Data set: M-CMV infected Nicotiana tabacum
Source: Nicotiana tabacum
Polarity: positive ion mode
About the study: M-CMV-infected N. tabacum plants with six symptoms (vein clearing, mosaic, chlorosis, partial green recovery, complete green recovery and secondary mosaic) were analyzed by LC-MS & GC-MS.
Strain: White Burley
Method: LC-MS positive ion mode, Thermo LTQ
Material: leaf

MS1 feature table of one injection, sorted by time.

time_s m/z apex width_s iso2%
257 175.1 1.1e4 38 -
257 440.8 1.0e4 3 -
258 107.0 1.5e4 37 -
259 86.4 2.6e4 8 -
259 178.2 1.5e4 6 -
259 468.3 1.0e4 8 -
259 344.4 4.4e4 2 -
259 318.2 4.3e4 2 -
259 323.3 2.2e4 4 -
259 439.4 1.1e4 3 -
259 317.4 1.1e4 10 -
259 390.3 3.0e4 3 -
259 208.2 2.1e4 3 -
259 389.4 2.1e4 2 -
259 520.0 1.8e4 2 -
259 125.0 1.6e4 18 -
259 282.2 1.5e4 5 -
259 388.2 1.3e4 8 -
259 521.1 1.3e4 2 -
259 525.5 1.2e4 4 -
259 442.6 1.1e4 3 -
260 334.4 3.7e4 2 19
260 405.3 2.6e4 2 -
260 406.3 1.8e4 2 -
260 226.2 1.8e4 3 -
260 404.3 1.5e4 2 -
260 427.4 1.4e4 3 -
260 315.3 1.1e4 7 -
260 469.4 1.0e4 5 -
260 493.4 3.7e4 2 -
260 381.4 3.1e4 2 -
260 300.3 2.0e4 3 -
260 394.3 1.7e4 4 -
260 464.3 1.7e4 7 -
260 265.3 1.2e4 5 -
261 173.1 3.5e4 3 -
261 399.4 1.4e4 4 -
261 400.4 1.2e4 2 -
261 243.2 1.1e4 3 -
261 202.2 5.9e4 2 -
261 331.3 1.7e4 2 -
261 330.3 1.7e4 3 -
261 378.4 1.4e4 4 -
261 487.5 1.2e4 3 -
262 408.3 4.3e4 2 -
262 357.3 3.3e4 2 -
262 352.2 2.2e4 2 -
262 332.3 1.9e4 3 -
262 312.3 1.4e4 2 -
262 377.3 1.8e4 5 -
262 422.3 1.2e4 3 -
263 246.2 2.5e4 2 -
263 752.2 1.9e4 3 -
263 445.3 1.1e4 9 -
263 418.4 1.0e4 7 -
263 225.2 3.0e4 2 -
263 179.4 2.5e4 11 -
263 606.3 1.6e4 2 -
263 440.5 1.4e4 3 -
263 583.5 1.1e4 6 -
263 482.4 9.9e3 16 -
264 610.1 1.1e4 4 -
264 262.3 1.1e4 5 -
264 538.2 1.2e4 4 -
265 385.3 1.2e4 3 -
265 301.3 5.6e4 23 -
265 505.3 1.7e4 4 -
265 387.3 1.6e4 3 -
265 365.3 1.2e4 11 -
265 466.4 1.1e4 13 -
265 504.3 1.0e4 3 -
266 296.1 1.5e4 3 -
266 382.3 1.5e4 3 -
266 582.5 1.2e4 3 -
266 806.5 1.0e4 2 -
266 127.1 1.5e4 91 -
266 967.5 1.3e4 4 -
267 587.6 1.5e4 6 -
267 829.5 3.0e4 2 -
267 882.1 1.0e4 6 -
268 483.2 2.2e4 5 -
268 407.4 1.6e4 5 -
268 374.2 3.0e4 2 -
268 346.3 2.3e4 2 -
268 314.3 1.3e4 6 -
268 297.2 1.2e4 11 -
268 329.3 1.1e4 5 -
268 480.4 1.1e4 8 -
268 477.5 1.0e4 6 -
268 579.4 1.0e4 7 -
269 433.5 4.1e4 2 -
269 954.4 3.8e4 2 -
269 411.2 2.7e4 2 -
269 428.4 1.9e4 4 -
269 448.3 5.0e4 5 -
269 453.4 3.5e4 3 -
269 129.1 2.0e4 60 -
269 389.4 1.6e4 2 -
269 610.1 1.3e4 2 -
270 598.3 3.0e4 2 -
